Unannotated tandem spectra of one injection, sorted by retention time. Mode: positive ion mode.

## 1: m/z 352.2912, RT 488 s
- 124.998	14
- 184.073	100
- 185.077	5
- 264.268	54
- 265.271	13

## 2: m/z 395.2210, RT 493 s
- 116.976	21
- 118.980	11
- 126.973	10
- 130.995	15
- 139.999	12
- 142.998	18
- 145.015	34
- 147.009	13
- 148.961	26
- 153.023	12
- 157.017	19
- 158.996	11
- 170.999	16
- 173.010	29
- 174.989	100
- 176.984	37
- 177.008	30
- 179.000	18
- 181.050	27
- 183.064	10
- 184.071	18
- 184.985	15
- 185.010	26
- 186.989	11
- 187.027	12
- 189.005	97
- 191.002	44
- 199.028	25
- 201.023	11
- 203.019	20
- 209.083	13
- 213.040	13
- 243.086	9
- 313.161	14
- 331.178	25
- 349.182	9

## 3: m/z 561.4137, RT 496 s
- 168.984	4
- 184.071	22
- 191.006	4
- 195.068	4
- 240.070	4
- 281.170	4
- 339.261	4
- 544.411	4
- 559.437	5
- 561.415	100

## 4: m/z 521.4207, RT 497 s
- 86.096	7
- 95.084	11
- 97.103	6
- 101.061	6
- 109.100	6
- 111.041	8
- 119.084	7
- 121.062	5
- 125.001	6
- 147.113	4
- 149.053	5
- 151.069	4
- 159.083	5
- 159.115	7
- 163.144	6
- 167.069	15
- 184.072	100
- 185.079	7
- 189.164	5
- 195.062	23
- 197.082	9
- 209.151	5
- 213.075	7
- 223.060	6
- 223.106	4
- 223.133	12
- 241.071	15
- 251.133	15
- 252.125	6
- 253.193	4
- 264.264	8
- 279.228	5
- 343.246	5
- 457.394	5
- 467.274	12
- 503.414	5

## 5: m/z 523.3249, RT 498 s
- 93.068	1
- 104.104	1
- 111.043	1
- 131.087	1
- 135.075	1
- 135.117	1
- 147.116	1
- 149.133	1
- 163.148	2
- 169.048	1
- 177.122	1
- 183.987	1
- 184.073	14
- 185.076	1
- 185.131	1
- 242.070	1
- 250.073	1
- 251.115	1
- 258.003	1
- 264.270	1
- 279.139	1
- 347.298	1
- 393.189	1
- 465.243	1
- 467.264	9
- 468.264	3
- 521.234	1
- 521.307	8
- 523.324	100

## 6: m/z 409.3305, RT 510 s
- 124.997	11
- 135.078	9
- 137.057	8
- 139.073	10
- 149.058	14
- 149.099	6
- 151.074	25
- 163.017	6
- 163.075	34
- 163.114	7
- 165.091	10
- 166.984	8
- 167.068	7
- 168.984	6
- 170.997	6
- 173.103	7
- 173.133	7
- 177.089	32
- 177.128	6
- 178.095	6
- 179.104	10
- 181.085	9
- 184.073	100
- 187.108	12
- 188.116	11
- 189.006	14
- 191.003	10
- 191.104	21
- 195.103	7
- 201.128	7
- 205.121	18
- 215.140	19
- 229.153	8
- 233.155	12
- 262.252	8
- 264.266	28

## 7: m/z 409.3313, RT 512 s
- 86.099	7
- 95.079	4
- 125.000	12
- 140.981	5
- 142.976	6
- 144.994	4
- 148.968	5
- 149.007	8
- 151.070	7
- 159.009	4
- 163.018	9
- 163.080	5
- 166.996	5
- 170.991	5
- 174.987	7
- 177.088	9
- 181.023	8
- 184.045	9
- 184.072	100
- 185.006	4
- 185.075	12
- 186.982	4
- 189.005	15
- 190.999	5
- 191.101	5
- 193.059	5
- 262.248	8
- 263.251	5
- 264.267	50
- 265.263	8

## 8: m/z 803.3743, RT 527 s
- 146.980	14
- 184.072	100
- 185.075	6
- 621.486	18
- 622.493	8
- 745.481	10
- 746.480	4
- 803.374	6

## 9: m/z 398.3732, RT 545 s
- 95.085	23
- 97.065	25
- 97.099	34
- 100.074	16
- 107.085	36
- 109.099	33
- 111.081	15
- 111.115	42
- 114.087	27
- 121.099	51
- 123.113	18
- 124.995	18
- 125.096	30
- 128.106	27
- 135.115	43
- 139.113	25
- 149.132	51
- 163.147	24
- 181.157	15
- 184.073	55
- 184.165	20
- 191.177	18
- 198.185	13
- 205.192	14
- 212.202	12
- 223.207	12
- 226.212	20
- 237.225	12
- 247.242	12
- 254.248	18
- 265.276	13
- 296.326	18
- 303.305	41
- 321.316	54
- 338.344	100
- 339.340	19

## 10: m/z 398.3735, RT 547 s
- 95.086	31
- 97.064	30
- 97.099	32
- 100.075	17
- 100.113	11
- 107.086	22
- 109.099	23
- 111.079	33
- 111.117	24
- 114.088	27
- 121.098	30
- 125.094	25
- 128.105	26
- 135.115	61
- 139.111	23
- 142.121	17
- 149.131	37
- 153.126	24
- 156.136	13
- 163.148	14
- 167.138	12
- 177.163	22
- 184.074	28
- 184.169	11
- 191.183	15
- 198.182	20
- 205.195	16
- 233.223	12
- 240.234	15
- 251.235	11
- 254.247	11
- 268.262	13
- 303.303	33
- 321.314	52
- 338.340	100
- 339.343	19

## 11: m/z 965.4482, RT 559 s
- 133.086	7
- 144.073	6
- 145.067	10
- 147.046	26
- 148.051	5
- 149.046	5
- 184.068	5
- 189.094	5
- 191.073	11
- 196.051	3
- 225.041	4
- 235.101	4
- 236.100	3
- 239.098	3
- 268.086	3
- 283.172	3
- 299.062	8
- 393.205	4
- 789.438	3
- 965.448	100

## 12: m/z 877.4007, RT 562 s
- 147.047	11
- 184.073	100
- 185.074	6
- 191.075	4
- 305.977	5
- 877.395	25

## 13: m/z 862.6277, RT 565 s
- 133.085	5
- 147.046	12
- 184.072	40
- 189.096	5
- 191.065	4
- 247.239	4
- 252.266	9
- 264.268	100
- 265.269	22
- 282.278	21
- 502.497	12
- 504.513	6
- 520.512	42
- 521.510	18
- 599.505	7
- 601.517	5
- 603.540	4
- 844.603	5

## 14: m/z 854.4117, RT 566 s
- 77.004	4
- 133.084	9
- 145.068	8
- 147.046	36
- 165.056	4
- 184.072	100
- 185.075	12
- 186.075	4
- 189.093	8
- 191.071	13
- 299.059	4
- 301.058	7
- 305.979	16
- 307.989	4
- 355.071	11
- 569.309	6
- 613.337	5
- 673.522	7
- 854.416	11

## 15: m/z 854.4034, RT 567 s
- 133.083	8
- 145.066	6
- 146.981	5
- 147.045	20
- 148.049	4
- 184.072	100
- 185.075	9
- 191.072	6
- 284.009	5
- 299.065	4
- 305.979	12
- 306.988	5
- 657.357	5

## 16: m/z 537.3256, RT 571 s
- 147.110	6
- 253.043	86
- 254.042	8
- 256.260	7
- 282.278	70
- 283.283	17
- 307.112	9
- 309.105	86
- 310.107	11
- 311.272	4
- 363.169	7
- 364.172	4
- 365.170	100
- 366.174	26
- 421.222	4
- 499.267	9
- 535.503	4

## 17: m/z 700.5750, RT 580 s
- 184.072	48
- 252.270	11
- 253.272	5
- 264.268	100
- 265.271	20
- 282.279	13
- 520.511	8
- 521.505	4

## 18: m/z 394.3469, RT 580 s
- 110.092	5
- 123.109	4
- 134.096	19
- 149.016	11
- 161.008	4
- 184.072	23
- 264.273	9
- 265.271	5
- 323.262	6
- 394.345	100

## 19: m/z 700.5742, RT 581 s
- 184.072	68
- 185.074	5
- 252.268	11
- 253.272	5
- 264.267	100
- 265.269	19
- 282.277	13
- 520.501	5

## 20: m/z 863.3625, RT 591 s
- 89.052	3
- 133.084	2
- 145.065	3
- 147.044	7
- 167.051	2
- 177.037	3
- 177.113	3
- 184.075	8
- 191.073	5
- 264.266	6
- 331.180	3
- 355.043	2
- 621.486	2
- 623.495	3
- 745.473	2
- 804.547	5
- 861.387	2
- 863.357	100

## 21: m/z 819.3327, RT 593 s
- 147.047	5
- 184.072	100
- 185.075	8
- 189.095	6
- 819.334	29

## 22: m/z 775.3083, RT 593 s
- 146.978	7
- 184.071	100
- 185.075	10
- 307.301	5
- 385.277	43
- 386.277	6
- 595.480	4
- 635.536	4
- 775.309	71

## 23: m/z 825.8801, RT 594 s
- 101.043	9
- 124.996	11
- 133.086	19
- 145.069	14
- 146.982	9
- 147.045	68
- 148.050	6
- 149.044	6
- 165.058	10
- 166.088	8
- 169.035	6
- 177.112	19
- 184.074	100
- 189.095	26
- 191.074	10
- 193.071	5
- 205.034	5
- 207.113	5
- 209.016	6
- 210.114	7
- 225.041	9
- 233.120	6
- 235.097	6
- 239.099	10
- 243.129	6
- 305.973	10
- 323.102	5
- 437.241	6
- 569.309	6
- 570.309	10
- 640.526	5
- 746.405	5
- 775.359	6
- 791.321	5
- 823.977	6
- 825.874	38

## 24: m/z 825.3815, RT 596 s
- 89.059	8
- 104.027	5
- 133.105	5
- 144.076	6
- 145.055	7
- 147.045	28
- 148.049	7
- 163.077	5
- 165.061	5
- 167.049	6
- 177.114	6
- 184.073	100
- 189.093	6
- 191.070	20
- 195.048	5
- 221.077	7
- 221.128	6
- 225.046	8
- 227.023	6
- 239.098	7
- 249.060	5
- 283.183	5
- 295.116	5
- 305.158	6
- 306.986	7
- 481.254	8
- 525.299	7
- 789.433	6
- 822.331	5
- 823.333	7
- 825.383	35

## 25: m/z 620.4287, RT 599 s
- 190.046	9
- 245.937	5
- 274.929	4
- 287.940	6
- 290.934	4
- 291.937	8
- 331.954	10
- 351.961	12
- 353.958	7
- 354.131	5
- 373.971	4
- 393.969	19
- 411.977	5
- 413.975	14
- 414.961	4
- 415.970	11
- 451.357	18
- 452.362	18
- 453.372	7
- 455.987	13
- 457.985	8
- 475.996	24
- 477.991	40
- 479.001	7
- 540.007	100
- 541.008	8
- 558.020	35
- 559.014	5
- 605.405	5
- 620.431	48

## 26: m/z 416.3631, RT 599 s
- 150.063	10
- 151.074	100
- 152.078	10
- 164.081	6
- 177.087	5
- 191.106	16
- 205.121	5
- 416.366	16

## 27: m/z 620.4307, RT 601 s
- 177.036	4
- 245.944	4
- 269.935	10
- 287.952	4
- 289.943	11
- 290.928	8
- 309.958	4
- 312.014	4
- 331.952	14
- 333.947	5
- 336.950	6
- 351.960	11
- 353.960	5
- 354.128	6
- 391.979	4
- 393.969	23
- 394.975	4
- 413.979	18
- 415.975	13
- 451.351	9
- 452.356	15
- 453.363	6
- 455.989	22
- 457.980	9
- 475.993	21
- 477.986	44
- 478.982	7
- 540.008	100
- 541.018	9
- 558.016	47
- 602.019	5
- 605.401	5
- 620.429	28

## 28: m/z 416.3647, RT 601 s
- 107.053	6
- 150.062	12
- 151.074	100
- 152.079	17
- 165.091	6
- 177.091	8
- 184.070	5
- 191.105	37
- 192.103	10
- 311.212	4
- 416.364	20

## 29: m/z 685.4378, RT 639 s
- 496.164	1
- 685.437	100

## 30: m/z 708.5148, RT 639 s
- 439.206	22
- 440.211	7
- 495.265	100
- 496.272	42
- 497.294	7
- 551.216	6
- 551.332	78
- 552.327	49
- 553.332	8
- 607.294	5
- 607.399	91
- 608.314	5
- 608.391	32
- 609.399	13
- 663.453	45
- 664.454	27
- 665.461	8

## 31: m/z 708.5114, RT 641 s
- 439.202	17
- 440.195	5
- 495.185	4
- 495.266	78
- 496.276	21
- 551.329	100
- 552.336	39
- 553.336	10
- 607.306	6
- 607.395	84
- 608.398	41
- 609.399	9
- 663.456	56
- 664.383	5
- 664.455	36
- 665.467	5

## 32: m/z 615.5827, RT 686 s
- 615.454	4
- 615.501	7
- 615.579	100

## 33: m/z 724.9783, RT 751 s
- 582.015	11
- 599.927	5
- 602.022	17
- 622.032	4
- 637.954	4
- 639.952	6
- 663.941	7
- 681.955	12
- 683.952	26
- 684.958	4
- 685.944	11
- 701.965	100
- 702.962	15
- 703.964	40
- 704.961	9
- 711.874	5
- 711.950	21
- 713.956	11
- 724.978	9

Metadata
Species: Homo sapiens
Acquired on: maXis
Sample: material: plasma
Study: S aureus infection biomarkers
Keywords: GNPS, Metabolomics, plasma, human
